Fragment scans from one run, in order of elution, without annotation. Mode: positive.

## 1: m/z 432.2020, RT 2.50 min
97.0668;4
123.0423;5
147.0785;4
153.1179;6
171.0898;5
187.0573;4
198.1239;8
199.1224;4
200.1335;4
203.0987;4
215.1275;4
228.0995;4
230.1200;4
242.0839;6
248.0505;5
270.1104;15
271.1149;4
273.1707;23
274.1761;6
282.1451;5
298.1144;6
300.1248;5
301.1641;6
305.1601;3
344.1702;4
354.1562;5
356.1487;7
356.1884;14
357.1848;7
361.1774;4
365.1462;5
372.1786;28
373.1763;6
400.1768;11
401.1721;7
432.2013;100

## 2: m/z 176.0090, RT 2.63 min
76.9949;10
77.9977;7
79.0214;5
86.0038;20
86.9941;16
94.9953;27
95.0105;100
95.9987;14
96.9055;2
104.0134;19
107.0010;19
116.0051;42
120.9621;3
125.0091;3
137.0028;3
138.9956;4

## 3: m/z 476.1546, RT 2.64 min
74.0525;9
83.0103;9
83.0487;25
99.0791;10
109.0268;12
150.1089;11
157.0155;11
172.0421;12
175.0320;16
192.9678;10
193.0374;31
201.0061;16
205.0052;9
209.9817;9
213.0457;14
217.0376;15
219.0250;21
227.0967;15
235.0332;9
240.1383;12
241.0659;25
247.0187;14
253.0321;12
256.0729;11
292.1750;9
294.0830;9
297.0264;9
301.0586;20
343.0717;15
354.1165;50
361.0474;12
361.0846;40
362.0670;11
379.1141;11
463.1132;14
476.1540;100

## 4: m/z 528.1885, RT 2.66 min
94.0515;3
95.0603;45
96.0646;3
109.1007;2
121.0393;2
139.0503;2
230.0388;1
231.0444;4
232.0527;8
233.0556;3
244.0488;3
245.0623;3
246.0664;2
248.0459;1
258.0674;5
274.0682;2
274.1000;2
302.1302;30
303.1358;6
304.1294;5
305.1243;1
342.1154;1
396.1851;100
397.1882;20
398.1827;7
399.1691;2
406.2161;3
425.1868;1
427.1631;1
440.1730;5
441.1800;1
442.1905;7
484.2032;17
485.2062;4
486.1862;2
528.1935;13

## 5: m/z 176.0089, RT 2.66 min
76.9969;11
86.0033;63
86.9922;38
88.0023;6
90.0002;6
95.0085;100
95.0498;9
95.9991;13
97.9958;3
100.1064;7
104.0143;59
104.0989;5
107.0002;6
107.9870;6
116.0051;28
116.1555;8
120.0023;5
125.0111;24
125.9967;7
138.9720;3
146.0063;18

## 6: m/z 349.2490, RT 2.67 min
72.0748;2
156.1745;66
157.1783;5
161.0647;1
195.0260;2
198.0959;2
203.1106;2
222.0338;12
223.0410;23
235.9152;1
236.0480;6
237.0452;2
240.0384;2
247.0387;5
248.0482;6
261.0549;10
262.0642;13
262.1409;1
263.0750;5
274.0641;7
275.0713;4
276.0830;6
288.0767;4
291.0539;1
302.0953;2
303.2537;1
331.9395;2
332.0259;1
332.0651;2
332.1423;100
333.1344;2
349.2535;2

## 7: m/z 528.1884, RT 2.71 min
81.0670;10
83.0729;9
95.0597;85
96.0683;9
102.9128;11
120.0791;10
121.0713;10
124.9945;11
131.0956;10
136.0663;9
138.0061;10
145.0750;14
154.1576;12
188.1074;9
199.0906;10
206.0306;13
213.0885;17
232.0548;21
237.9723;9
248.0383;17
286.0781;11
287.0710;12
291.1101;11
302.0943;14
302.1296;42
303.1526;11
358.1515;11
376.1669;39
396.1538;17
396.1890;100
397.1903;10
398.1844;14
440.1841;24
450.1563;10
484.1963;16
528.1846;11

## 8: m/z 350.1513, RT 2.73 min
131.0812;2
158.0575;4
180.0303;3
187.0640;3
194.0330;4
207.0145;2
213.0688;2
220.0169;2
222.0309;28
223.0405;36
224.0448;6
236.0512;4
240.0409;7
244.0431;3
247.0385;10
248.0443;10
254.2541;5
259.8489;3
260.0445;7
261.0567;14
262.0630;37
263.0692;11
264.0756;2
274.0622;21
275.0737;8
276.0791;8
287.0690;3
288.0874;4
289.0830;5
293.2511;3
302.0978;5
303.1002;3
332.0560;2
332.1408;100
333.1458;14
334.1396;6

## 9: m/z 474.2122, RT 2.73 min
109.1002;3
175.0629;2
212.0725;3
224.0714;1
225.0780;2
230.0805;2
242.0786;5
254.1173;2
270.1126;5
272.0930;1
273.1776;2
281.1012;1
282.1497;2
284.0891;1
284.1257;2
298.1081;2
300.1642;2
302.1787;1
305.1531;1
312.1292;2
344.1938;1
354.1727;2
355.1837;3
356.1876;4
371.1838;1
372.1814;13
373.1843;1
388.1730;1
400.1737;4
414.1925;12
415.1890;3
430.1485;2
432.2026;4
433.2044;1
433.2269;1
474.2129;100

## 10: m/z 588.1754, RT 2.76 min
124.9999;22
194.0343;4
218.0327;3
230.0370;3
232.0530;5
244.0507;8
245.0550;3
246.0576;3
258.0662;5
272.0796;4
282.0066;14
284.0840;4
300.1125;4
302.1300;9
310.0078;2
317.1180;4
328.1451;17
329.1467;3
330.1352;3
331.1296;3
346.1575;100
347.1606;18
348.1539;16
349.1459;4
356.1857;6
374.1500;4
392.1672;7
408.1162;4
426.1232;18
434.1758;17
435.1791;4
500.1612;52
501.1650;13
502.1604;6
546.1716;9
588.1761;73

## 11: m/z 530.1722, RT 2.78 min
125.0012;19
162.0909;3
209.0236;4
222.0318;5
223.0385;18
224.0189;5
224.0509;4
225.0318;3
236.0428;4
247.0410;8
248.0439;10
249.0496;6
261.0533;11
262.0629;7
274.0596;6
275.0679;5
287.0569;3
288.0711;11
302.0875;4
312.0216;10
314.0913;11
329.1199;6
332.1138;5
347.1343;4
358.1582;39
359.1565;9
360.1462;4
376.1667;100
377.1714;15
378.1674;12
420.1142;6
438.1242;21
439.1189;3
456.1320;29
457.1378;6
530.1700;84

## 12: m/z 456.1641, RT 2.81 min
70.0645;6
114.0553;50
145.0655;5
149.0222;51
163.0476;6
163.0761;6
168.0781;6
177.0908;10
181.0497;5
191.0764;8
193.1046;6
198.0894;8
210.0877;10
212.1062;6
227.0703;5
237.0524;7
237.0937;6
239.0693;18
251.1095;20
252.0820;8
255.0656;8
261.0922;14
279.0116;6
279.1002;73
283.0982;22
297.1117;16
307.0952;100
308.0997;20
310.1765;8
325.1075;70
326.1096;17
328.1903;6
343.1130;9
353.1870;5
370.2012;6
392.1530;6

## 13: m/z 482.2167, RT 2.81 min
87.0384;5
123.1153;6
128.0501;5
133.0295;5
191.0362;5
199.0696;9
221.0886;5
225.0802;6
230.0383;5
240.0775;5
262.0918;6
277.1057;5
279.1546;6
280.0934;9
298.1046;7
299.1133;6
308.1324;10
322.1107;6
325.1364;7
332.1676;7
340.1508;5
350.1013;5
353.1253;4
377.2356;5
379.1455;4
385.6658;5
392.1952;7
393.2308;5
405.2673;5
420.2139;64
421.1857;7
421.2220;13
448.0992;7
464.2024;99
465.2097;18
482.2205;100

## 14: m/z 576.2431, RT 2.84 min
84.0686;2
87.0413;3
88.0387;3
125.0623;2
167.0573;2
212.0719;3
225.0754;2
231.0470;2
240.0681;5
241.0686;3
242.0819;4
244.0625;3
247.0624;2
254.0651;4
256.0574;2
257.0596;2
262.0645;2
268.0549;3
269.0626;3
270.0756;11
284.0887;4
315.0649;2
316.0757;4
328.1234;4
342.1171;2
358.0885;2
372.1056;3
382.1297;2
384.1066;2
416.1350;3
444.1293;12
446.1442;10
447.1481;3
458.2087;4
543.2358;2
576.2427;100

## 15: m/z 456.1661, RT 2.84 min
93.0682;18
114.0537;57
121.0729;23
123.0431;22
138.0669;17
146.0817;20
147.0173;25
147.0785;19
149.0315;61
155.1377;18
160.0800;25
174.0539;17
209.0553;18
209.0984;30
215.0753;17
222.9249;25
231.0847;19
232.1018;18
251.1131;18
268.1617;19
269.1146;21
280.1037;17
307.0934;77
310.0822;19
310.1715;23
319.1029;17
320.1527;22
325.1076;100
325.8537;30
326.1105;35
328.1448;17
349.3772;19
366.0666;22
380.1435;20
389.2692;17
397.2312;19

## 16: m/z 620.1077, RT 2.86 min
269.0432;100
270.0468;47
271.0488;9
301.0706;15
302.0736;10
303.0764;2
309.0084;2
320.0445;2
327.0161;4
329.0516;4
339.0142;2
345.0278;12
346.0319;2
357.0273;4
363.0401;4
375.0381;9
376.0409;2
393.0455;4
470.0744;3
470.5738;1

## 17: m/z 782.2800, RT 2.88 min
70.0280;8
115.0052;10
125.0189;7
195.0800;7
205.1719;8
222.1476;8
228.0430;8
230.1948;10
245.1252;13
247.0870;13
255.1073;8
257.1079;10
269.0425;28
270.0550;10
279.0699;9
298.1535;10
300.0430;7
331.1654;7
375.0347;8
378.1624;8
385.2441;8
412.1171;7
420.2122;15
455.1405;7
457.1747;9
464.2010;36
467.1981;12
474.2154;12
481.7916;8
482.2238;100
483.2176;12
508.0988;8
570.1931;12
577.2138;10
609.2843;7
749.2669;8

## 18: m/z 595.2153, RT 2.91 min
85.0279;26
259.0535;19
265.1629;24
269.0414;23
271.0525;21
293.1201;23
302.1321;19
372.1382;21
373.1168;26
383.0934;24
389.1437;25
417.1394;27
418.1197;19
431.1573;22
440.1161;28
441.2743;20
447.1578;31
450.7055;20
454.1503;21
455.1545;59
457.1653;47
459.1859;27
470.1324;21
471.1758;42
474.1619;25
475.1754;21
481.1354;21
485.1907;20
507.1642;33
513.1922;61
515.1677;73
516.1943;20
529.2015;37
531.2037;100
541.1754;19
559.1979;85

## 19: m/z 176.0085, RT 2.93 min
72.9901;4
76.9967;7
77.9869;3
86.0027;57
86.9930;5
87.9980;2
95.0084;100
96.0078;4
97.0026;3
97.9956;2
103.9922;2
104.0142;24
107.0028;8
108.9889;2
116.0059;29
117.9937;3
118.9429;2
118.9971;2
125.0106;7
137.1397;3
146.0097;3

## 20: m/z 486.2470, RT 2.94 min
87.0444;6
105.0337;3
105.0695;6
122.0405;3
170.0897;4
178.0899;4
187.0681;5
198.0982;3
201.1472;10
211.0600;5
212.0678;8
213.0823;3
216.0992;4
218.0894;4
225.0793;4
238.0732;4
254.1162;7
256.0979;5
268.1248;4
287.1829;7
298.1318;6
302.2179;3
303.1465;5
314.0939;4
327.1412;5
330.1085;4
358.1654;5
393.0464;3
400.2112;5
405.2629;3
418.1897;8
422.2995;3
454.2233;5
455.2570;4
468.3070;4
486.2456;100

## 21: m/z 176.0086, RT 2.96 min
76.9988;10
77.9887;3
78.0107;3
78.9972;5
80.9817;4
86.0033;77
87.0048;14
89.0484;2
95.0090;100
96.0003;15
97.9927;4
100.9827;4
102.9521;4
103.9214;2
104.0150;33
104.8551;3
105.0138;9
107.9878;4
108.9953;3
109.9863;1
116.0045;30
118.9488;3
118.9931;4
125.0112;3
140.9670;3
146.0079;10
147.0082;3

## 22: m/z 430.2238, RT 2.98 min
109.1002;5
113.0615;4
134.0970;5
135.0419;8
158.0894;5
172.1094;6
192.0656;6
197.0989;4
201.1505;5
224.0698;5
224.1148;5
228.1727;6
239.0548;4
239.0947;4
242.0799;7
242.1151;5
255.0778;4
256.2145;5
258.1821;6
272.0862;4
272.1654;4
300.1557;9
312.2065;5
313.1829;6
315.1881;5
326.1417;4
328.1889;15
329.1991;5
340.1573;4
346.1768;4
356.1847;8
370.2011;21
371.2205;5
385.2050;14
388.2130;7
430.2256;100

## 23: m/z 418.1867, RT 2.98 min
105.0704;8
107.0871;11
109.9933;8
158.9869;8
161.0604;10
162.0612;9
182.0973;7
195.9946;8
197.0792;9
200.0728;7
210.2044;9
210.9997;8
228.1789;7
229.1063;8
229.1496;8
239.2017;10
261.0608;7
266.0240;11
276.1589;7
280.1284;11
284.1575;17
285.1729;8
290.1509;8
302.1082;7
307.1361;7
314.1143;14
316.0766;12
326.0910;11
330.0720;8
346.0958;15
348.0876;19
358.1605;8
359.1802;8
386.1915;8
392.2149;8
418.1914;100

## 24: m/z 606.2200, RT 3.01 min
109.1078;4
127.0398;4
153.0670;3
155.0460;3
169.0588;3
173.0577;4
196.0758;4
232.0499;4
233.0440;4
244.0521;6
248.0575;3
258.0660;6
270.0686;4
272.0803;7
286.0979;9
298.0677;3
302.1349;14
303.1281;5
307.1559;3
314.1382;3
342.1245;5
401.1617;13
415.1158;3
415.1831;34
416.1792;11
417.1716;15
446.1739;3
492.1648;4
517.2060;5
518.1418;8
518.2122;100
519.2041;29
520.2083;15
521.2064;4
564.2194;15
606.2272;89

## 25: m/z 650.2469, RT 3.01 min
100.0784;4
106.0496;4
112.0401;4
113.0483;5
139.1329;3
143.0494;3
145.0573;4
153.0630;3
155.0843;8
171.0766;4
217.0781;3
231.0482;3
232.0522;6
247.0612;4
258.0664;5
258.1073;4
259.1128;5
272.0837;4
302.1333;50
303.1367;10
304.1296;26
305.1346;7
415.1799;7
429.1985;17
430.1973;5
457.1903;4
544.2269;4
561.2311;15
562.1418;5
562.2357;100
563.2417;24
564.2319;17
565.2247;5
608.2349;16
609.2382;3
650.2500;92

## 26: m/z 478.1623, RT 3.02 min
139.1146;6
158.0624;4
180.0210;10
218.0325;4
229.0463;6
231.0368;9
232.0540;5
233.0575;5
234.0320;5
234.0735;5
236.0397;4
247.0415;4
248.0538;7
252.0419;22
258.0699;17
260.0569;7
260.0888;8
262.0717;11
271.0758;6
277.0928;4
281.0529;6
286.0630;6
286.0844;6
292.0781;5
305.1241;4
308.0739;6
328.1457;8
338.0410;4
352.1054;5
390.1481;100
391.1523;28
392.0894;6
392.1525;16
393.1437;9
418.1510;5
436.1577;25

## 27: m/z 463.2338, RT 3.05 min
85.0650;19
116.0347;5
129.0792;7
142.0847;6
159.0772;11
160.0865;6
183.0851;11
215.1068;7
216.1183;13
226.1083;7
228.1201;5
229.1249;16
230.0924;6
255.1018;6
260.0992;6
271.1338;17
272.0950;6
272.1382;16
273.1097;6
275.1187;12
285.1140;17
286.1213;12
299.1307;5
318.1443;10
327.1264;6
328.1249;11
331.1570;100
332.0989;6
332.1602;44
345.1361;6
359.1495;43
360.1619;26
377.1641;24
378.1610;7
446.2113;8
463.2353;10

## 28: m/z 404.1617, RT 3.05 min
93.0743;2
107.0923;3
134.0958;2
143.0750;2
182.1072;3
183.0675;3
223.0437;11
233.0670;3
236.0282;2
247.0454;6
251.0636;2
251.1050;2
252.1155;2
260.0460;4
261.0533;16
262.0658;8
263.0683;3
273.1489;3
274.0650;15
287.0693;2
288.0665;5
288.0880;5
300.0750;4
300.9743;2
301.0745;4
302.0952;18
303.1003;3
306.0538;6
315.0999;3
316.1132;4
330.1263;17
344.1440;3
359.1398;2
360.0966;4
374.1279;5
404.1641;100

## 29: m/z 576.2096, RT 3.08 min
102.0559;4
113.0466;3
186.0777;3
231.0444;3
232.0524;7
234.0389;4
244.0481;3
246.0341;4
258.0685;6
272.0847;10
273.0613;2
273.0926;2
286.0656;3
286.0945;5
300.1250;3
302.1327;16
303.1300;3
304.1098;3
305.1189;3
371.1531;8
373.1453;4
385.1696;27
386.1736;6
387.1667;5
413.1680;3
488.1978;100
489.1388;3
489.1953;32
490.2003;15
491.1963;3
492.1835;3
516.1875;3
531.2121;3
534.1995;5
535.2128;3
576.2125;44

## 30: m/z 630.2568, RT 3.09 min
84.0790;6
84.0883;6
121.0508;4
128.0732;8
149.1018;4
152.1099;6
185.0432;4
206.0374;4
210.0943;4
223.1082;12
231.0609;4
233.0661;6
241.1178;10
243.1026;5
266.0770;4
302.1292;10
303.1474;4
310.2168;4
317.1532;5
325.1100;4
325.9039;5
384.1604;4
416.2109;4
436.2790;6
482.2192;4
491.4001;4
510.2021;5
542.2459;100
543.2350;40
544.2246;30
570.2390;6
574.1832;4
588.2465;11
589.2598;4
590.2269;4
630.2633;61

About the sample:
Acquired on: Maxis II HD Bruker q-TOF
Run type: standard
Material: (2S)-2-[(1S)-1-hydroxypentyl]-4-methoxy-2,3-dihydropyran-6-one
Project: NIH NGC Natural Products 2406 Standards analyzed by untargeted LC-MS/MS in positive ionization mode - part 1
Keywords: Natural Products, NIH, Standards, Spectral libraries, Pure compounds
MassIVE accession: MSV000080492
